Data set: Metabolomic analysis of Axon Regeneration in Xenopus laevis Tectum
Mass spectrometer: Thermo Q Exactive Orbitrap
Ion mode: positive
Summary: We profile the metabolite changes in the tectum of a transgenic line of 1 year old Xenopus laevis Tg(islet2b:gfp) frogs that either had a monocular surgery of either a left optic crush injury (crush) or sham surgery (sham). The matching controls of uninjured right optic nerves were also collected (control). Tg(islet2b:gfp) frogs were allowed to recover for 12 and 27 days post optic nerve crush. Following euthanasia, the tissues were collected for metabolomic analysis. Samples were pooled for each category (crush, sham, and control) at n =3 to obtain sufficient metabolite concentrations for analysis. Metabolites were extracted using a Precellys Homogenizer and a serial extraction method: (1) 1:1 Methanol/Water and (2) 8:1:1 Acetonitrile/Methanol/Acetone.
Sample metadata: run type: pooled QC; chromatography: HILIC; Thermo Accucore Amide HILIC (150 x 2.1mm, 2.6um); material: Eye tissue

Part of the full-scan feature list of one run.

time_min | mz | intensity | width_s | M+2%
1.48 | 208.1173 | 1.5e6 | 5 | -
1.48 | 483.1639 | 1.5e6 | 4 | -
1.48 | 537.3380 | 1.5e6 | 10 | -
1.48 | 283.1742 | 1.4e6 | 4 | -
1.48 | 233.0780 | 1.4e6 | 6 | -
1.48 | 277.1131 | 1.4e6 | 4 | -
1.48 | 398.2401 | 1.4e6 | 5 | -
1.48 | 410.3464 | 1.4e6 | 4 | -
1.48 | 484.3831 | 1.4e6 | 4 | -
1.48 | 268.2110 | 1.4e6 | 4 | -
1.48 | 527.2732 | 1.4e6 | 5 | -
1.48 | 416.2842 | 1.3e6 | 4 | -
1.48 | 440.3568 | 1.3e6 | 4 | -
1.48 | 313.3202 | 1.3e6 | 4 | -
1.48 | 123.0790 | 1.3e6 | 4 | -
1.48 | 302.2834 | 1.3e6 | 7 | -
1.48 | 338.2598 | 1.3e6 | 5 | -
1.48 | 285.3272 | 1.3e6 | 8 | -
1.48 | 173.1069 | 1.3e6 | 4 | -
1.48 | 729.4160 | 1.2e6 | 5 | -
1.48 | 516.3011 | 1.2e6 | 4 | -
1.48 | 119.1178 | 1.2e6 | 7 | -
1.48 | 100.1123 | 1.2e6 | 4 | -
1.48 | 251.1846 | 1.1e6 | 4 | -
1.48 | 542.4250 | 1.1e6 | 4 | -
1.48 | 581.3643 | 1.1e6 | 8 | -
1.48 | 659.5818 | 1.1e6 | 5 | -
1.48 | 483.2470 | 1.1e6 | 10 | -
1.48 | 330.3144 | 1.1e6 | 6 | -
1.48 | 614.4819 | 1.1e6 | 4 | -
1.48 | 258.2783 | 1.0e6 | 5 | -
1.48 | 285.2894 | 1.0e6 | 4 | -
1.48 | 366.2912 | 1.0e6 | 4 | -
1.48 | 528.4090 | 1.0e6 | 4 | -
1.48 | 572.4351 | 1.0e6 | 4 | -
1.48 | 752.5135 | 1.0e6 | 4 | -
1.48 | 308.2424 | 1.0e6 | 4 | -
1.48 | 337.1454 | 9.5e5 | 6 | -
1.48 | 459.3276 | 9.4e5 | 5 | -
1.48 | 91.0544 | 9.3e5 | 7 | -
1.48 | 434.2655 | 9.3e5 | 5 | -
1.48 | 463.3517 | 9.2e5 | 4 | -
1.48 | 680.4786 | 9.2e5 | 13 | -
1.48 | 146.9800 | 8.9e5 | 7 | -
1.48 | 472.2739 | 8.9e5 | 9 | -
1.48 | 374.3405 | 8.8e5 | 4 | -
1.48 | 196.2055 | 8.8e5 | 4 | -
1.48 | 173.0780 | 8.7e5 | 5 | -
1.48 | 299.3049 | 8.6e5 | 4 | -
1.48 | 644.4921 | 8.4e5 | 5 | -
1.48 | 586.4508 | 8.3e5 | 4 | -
1.48 | 608.3832 | 8.1e5 | 5 | -
1.48 | 71.0821 | 8.1e5 | 4 | -
1.48 | 380.3358 | 8.1e5 | 5 | -
1.48 | 560.3260 | 7.8e5 | 6 | -
1.48 | 490.2846 | 7.7e5 | 3 | -
1.48 | 786.4743 | 7.6e5 | 4 | -
1.48 | 366.3203 | 7.6e5 | 8 | -
1.48 | 352.1813 | 7.5e5 | 4 | -
1.48 | 69.0453 | 7.4e5 | 6 | -
1.48 | 312.3616 | 7.3e5 | 8 | -
1.48 | 830.4995 | 7.3e5 | 10 | -
1.48 | 600.4661 | 7.1e5 | 4 | -
1.48 | 272.2940 | 7.1e5 | 7 | -
1.48 | 452.3203 | 7.0e5 | 4 | -
1.48 | 219.0946 | 6.9e5 | 7 | -
1.48 | 416.2266 | 6.7e5 | 4 | -
1.48 | 400.3046 | 6.5e5 | 5 | -
1.48 | 616.4611 | 6.5e5 | 5 | -
1.48 | 796.5388 | 6.5e5 | 4 | -
1.48 | 429.3713 | 6.5e5 | 4 | -
1.48 | 449.3471 | 6.5e5 | 4 | -
1.48 | 464.3454 | 6.5e5 | 5 | -
1.48 | 746.5235 | 6.4e5 | 10 | -
1.48 | 127.1228 | 6.3e5 | 6 | -
1.48 | 702.5333 | 6.3e5 | 7 | -
1.48 | 270.3147 | 6.2e5 | 5 | -
1.48 | 415.3017 | 6.1e5 | 7 | -
1.48 | 789.3358 | 6.0e5 | 5 | -
1.48 | 428.2477 | 5.7e5 | 6 | -
1.48 | 87.6998 | 5.7e5 | 5 | -
1.48 | 462.2966 | 5.7e5 | 5 | -
1.48 | 396.3308 | 5.6e5 | 4 | -
1.48 | 472.3621 | 5.6e5 | 4 | -
1.48 | 688.5186 | 5.5e5 | 7 | -
1.48 | 946.7736 | 5.2e5 | 9 | -
1.48 | 371.0910 | 5.1e5 | 5 | -
1.48 | 395.3547 | 5.1e5 | 9 | -
1.48 | 137.0455 | 5.1e5 | 9 | -
1.48 | 90.9770 | 5.1e5 | 6 | -
1.48 | 400.2528 | 5.0e5 | 7 | -
1.48 | 87.6983 | 4.9e5 | 4 | -
1.48 | 678.4762 | 4.7e5 | 7 | -
1.48 | 516.3881 | 4.6e5 | 7 | -
1.48 | 114.1277 | 4.6e5 | 10 | -
1.48 | 280.1900 | 4.6e5 | 12 | -
1.48 | 327.1999 | 4.6e5 | 3 | -
1.48 | 709.5126 | 4.5e5 | 10 | -
1.48 | 158.1536 | 4.4e5 | 4 | -
1.48 | 350.3254 | 4.2e5 | 15 | -
